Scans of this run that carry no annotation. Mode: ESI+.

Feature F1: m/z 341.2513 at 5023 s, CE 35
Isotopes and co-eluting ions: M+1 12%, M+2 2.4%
121.0126 | 29
135.0094 | 35
151.0044 | 43
161.0333 | 26
177.1153 | 26
189.0042 | 48
191.0883 | 79
203.1512 | 59
205.1572 | 26
217.1418 | 44
231.0616 | 45
245.2731 | 23
247.2072 | 62
323.2446 | 999

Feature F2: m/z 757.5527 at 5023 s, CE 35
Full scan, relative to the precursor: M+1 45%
281.0699 | 513
479.3950 | 861
497.4528 | 810
498.4801 | 331
501.1031 | 836
502.1880 | 841
503.6132 | 674
525.1019 | 435
559.4960 | 433
584.3723 | 378
642.5467 | 351
741.3399 | 999
742.5486 | 918
749.8004 | 405

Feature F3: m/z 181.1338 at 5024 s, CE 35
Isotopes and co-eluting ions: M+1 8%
110.9944 | 58
125.0542 | 69
138.0375 | 310
138.9566 | 999
163.0706 | 21
164.9919 | 26

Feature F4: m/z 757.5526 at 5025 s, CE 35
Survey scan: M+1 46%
479.1799 | 287
480.4160 | 301
497.5955 | 999
498.4797 | 468
501.4938 | 701
502.4518 | 285
577.5774 | 361
588.7183 | 519
598.4482 | 302
660.7220 | 618
664.4329 | 319
685.7086 | 668
701.0975 | 386
740.5301 | 719

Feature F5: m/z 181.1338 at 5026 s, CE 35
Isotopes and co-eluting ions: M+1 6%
110.9904 | 54
124.9716 | 63
138.0364 | 323
138.9517 | 999
165.0222 | 29

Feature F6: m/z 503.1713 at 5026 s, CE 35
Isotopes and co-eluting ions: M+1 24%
249.9754 | 160
254.2296 | 160
291.1462 | 203
327.2285 | 174
334.0835 | 161
346.1224 | 333
374.3522 | 275
383.1906 | 160
398.3072 | 247
411.1934 | 174
460.4171 | 252
463.6855 | 160
467.3565 | 290
486.2612 | 999

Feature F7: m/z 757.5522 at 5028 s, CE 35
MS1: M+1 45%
394.4542 | 67
395.2880 | 67
427.3942 | 64
448.5138 | 63
479.4587 | 375
497.4810 | 656
501.5397 | 999
503.0692 | 90
557.6589 | 79
573.6165 | 172
713.4842 | 121
725.4706 | 74
738.8734 | 301
739.6083 | 155

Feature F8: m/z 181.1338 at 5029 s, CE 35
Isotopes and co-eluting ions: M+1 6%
110.9971 | 58
124.9320 | 67
138.0384 | 313
138.9829 | 999
164.9949 | 27
181.1368 | 74

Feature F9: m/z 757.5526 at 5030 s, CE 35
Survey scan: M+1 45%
479.4644 | 844
495.3724 | 122
497.3595 | 824
501.5161 | 999
546.5339 | 115
570.4638 | 258
573.4681 | 190
604.0355 | 129
654.5244 | 143
697.5605 | 129
724.0145 | 129
738.8231 | 251
739.5499 | 163
748.6631 | 144

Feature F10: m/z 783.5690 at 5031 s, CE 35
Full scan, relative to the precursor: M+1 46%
395.2747 | 333
437.0879 | 228
464.1313 | 197
503.4691 | 424
505.5515 | 213
521.9417 | 228
547.4207 | 198
623.6251 | 197
666.4766 | 319
709.2393 | 589
729.1898 | 273
735.7445 | 319
764.6034 | 228
765.5432 | 999

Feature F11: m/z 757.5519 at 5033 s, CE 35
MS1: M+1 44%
326.1513 | 131
386.2323 | 162
479.4183 | 408
497.4464 | 999
501.4368 | 729
573.3740 | 146
630.2624 | 123
713.9294 | 172
715.4066 | 491
716.3994 | 169
724.3587 | 146
738.4929 | 223
739.5842 | 890
740.4300 | 206

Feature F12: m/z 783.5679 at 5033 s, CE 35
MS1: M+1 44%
427.4289 | 963
455.4070 | 462
498.6974 | 501
532.0266 | 615
573.4061 | 461
587.0476 | 538
616.6477 | 808
645.4166 | 616
703.5096 | 961
717.9291 | 621
723.4605 | 999
746.5255 | 538
765.1478 | 615
774.2735 | 616

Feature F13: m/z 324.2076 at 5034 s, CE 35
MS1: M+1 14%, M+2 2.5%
212.0957 | 34
268.1126 | 999

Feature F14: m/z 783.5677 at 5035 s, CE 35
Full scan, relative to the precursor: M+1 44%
239.2716 | 334
360.1207 | 334
503.5756 | 386
509.3287 | 308
533.3899 | 360
586.5497 | 724
596.3080 | 386
604.3394 | 463
699.1372 | 694
708.0920 | 540
726.2168 | 307
751.8057 | 514
764.6216 | 999
765.3447 | 792

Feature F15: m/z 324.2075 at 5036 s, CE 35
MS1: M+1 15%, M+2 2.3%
212.0459 | 35
268.1342 | 999

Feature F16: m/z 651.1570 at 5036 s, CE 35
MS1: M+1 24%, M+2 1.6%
185.0049 | 58
271.1016 | 999
403.3350 | 27
433.0796 | 27
519.2139 | 659
565.1624 | 63
607.0432 | 32
632.5700 | 37
633.5880 | 64

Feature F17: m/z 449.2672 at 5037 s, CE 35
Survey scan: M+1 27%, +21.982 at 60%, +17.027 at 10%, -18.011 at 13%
187.0621 | 317
316.9708 | 119
319.2536 | 149
326.2370 | 189
337.2194 | 584
361.2784 | 179
389.3659 | 287
391.1592 | 188
400.2804 | 218
408.3634 | 188
411.9044 | 139
416.8034 | 139
419.3835 | 208
431.1519 | 999

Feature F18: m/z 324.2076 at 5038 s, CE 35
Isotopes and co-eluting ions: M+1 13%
212.0947 | 33
268.1998 | 999

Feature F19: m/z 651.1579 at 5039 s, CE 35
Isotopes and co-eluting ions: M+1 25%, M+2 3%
271.1693 | 999
433.0074 | 58
475.0572 | 32
519.2398 | 726
565.1812 | 89
633.4605 | 41

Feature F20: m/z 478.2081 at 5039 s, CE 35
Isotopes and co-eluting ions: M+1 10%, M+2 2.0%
186.0681 | 30
256.2806 | 73
284.2487 | 727
290.3339 | 27
300.2906 | 999
302.2910 | 84
318.2414 | 58
328.1987 | 135
346.2852 | 339
413.2378 | 32
418.3282 | 29
432.3162 | 50
450.3861 | 698
460.3344 | 620

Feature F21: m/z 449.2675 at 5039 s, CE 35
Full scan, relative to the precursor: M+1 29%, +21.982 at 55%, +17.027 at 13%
174.1309 | 282
182.1318 | 195
187.0970 | 999
205.1467 | 500
272.3097 | 174
337.0881 | 198
347.1964 | 218
361.3280 | 174
375.3268 | 305
384.9030 | 371
387.3301 | 174
400.3266 | 239
417.4106 | 261
440.8072 | 358

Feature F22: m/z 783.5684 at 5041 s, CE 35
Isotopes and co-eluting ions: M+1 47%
276.1894 | 205
474.6570 | 225
501.8528 | 307
520.5159 | 266
544.3780 | 225
588.8736 | 265
603.8343 | 335
655.4423 | 429
668.4133 | 328
678.3481 | 307
709.4070 | 245
737.6914 | 286
765.8066 | 327
766.6085 | 999

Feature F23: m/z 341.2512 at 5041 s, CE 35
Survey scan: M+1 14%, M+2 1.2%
149.0917 | 91
163.0801 | 32
177.0440 | 207
191.2198 | 39
227.1705 | 36
243.2256 | 67
245.1844 | 412
259.2600 | 52
261.3115 | 50
287.1858 | 33
307.0368 | 54
314.3823 | 44
324.2705 | 425
325.3127 | 999

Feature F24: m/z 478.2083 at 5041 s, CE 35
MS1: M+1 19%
200.1133 | 23
272.3217 | 21
274.3185 | 40
284.1768 | 691
300.2223 | 999
302.1783 | 69
318.2725 | 57
328.1497 | 116
346.2701 | 308
417.4047 | 26
450.3013 | 589
460.3823 | 433

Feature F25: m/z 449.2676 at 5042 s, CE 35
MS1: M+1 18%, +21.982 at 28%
149.0802 | 77
163.0881 | 161
187.0086 | 878
198.1813 | 77
205.0918 | 452
323.2464 | 128
337.3133 | 316
386.1006 | 149
389.3596 | 90
402.3503 | 77
411.9474 | 274
419.4908 | 192
431.3710 | 999
440.5298 | 153

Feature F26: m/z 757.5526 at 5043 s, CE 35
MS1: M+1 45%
281.0103 | 525
343.8829 | 221
479.4846 | 376
480.8240 | 313
495.3195 | 130
497.4165 | 999
498.3525 | 157
501.4814 | 971
573.6213 | 147
654.6012 | 166
659.6401 | 230
700.5111 | 156
727.2577 | 166
748.6750 | 130

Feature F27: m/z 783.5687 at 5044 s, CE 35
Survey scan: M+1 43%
447.3479 | 303
503.3846 | 743
504.1819 | 304
505.8267 | 279
519.4601 | 420
521.7552 | 280
523.3592 | 306
655.4874 | 288
661.5351 | 373
678.0331 | 302
685.7722 | 349
722.6849 | 697
738.5362 | 325
766.5062 | 999

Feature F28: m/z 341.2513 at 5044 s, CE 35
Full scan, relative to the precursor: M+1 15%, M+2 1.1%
121.0498 | 43
135.0308 | 51
149.0469 | 29
164.9842 | 22
191.1339 | 42
203.1479 | 31
217.1002 | 40
231.1325 | 34
243.2715 | 25
245.1302 | 33
247.2503 | 72
299.2649 | 26
305.2816 | 28
323.2505 | 999

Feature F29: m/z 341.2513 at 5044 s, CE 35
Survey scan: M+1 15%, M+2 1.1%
149.1408 | 107
177.0757 | 310
191.1083 | 73
207.0678 | 41
227.1114 | 62
243.2395 | 48
245.1307 | 584
247.1206 | 37
259.1922 | 51
261.2200 | 69
287.2487 | 44
307.2310 | 53
324.2914 | 450
325.2443 | 999

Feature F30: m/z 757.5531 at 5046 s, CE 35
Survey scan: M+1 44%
479.5309 | 540
497.5234 | 999
501.4199 | 871
549.4111 | 204
569.3664 | 243
615.4755 | 149
646.6456 | 89
659.3679 | 96
668.1117 | 89
698.1679 | 90
713.5076 | 155
735.0980 | 179
739.4489 | 280
740.4344 | 134

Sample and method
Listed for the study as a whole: Petroselinum crispum, blank sample
MS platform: LTQ-FT (Thermo Fisher Scientific)
Sample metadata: tissue: root; cultivar: Paramount; treatment: cultivation shelf grown, 34S labeled
Dataset: LC-MS analysis of parsley
Repository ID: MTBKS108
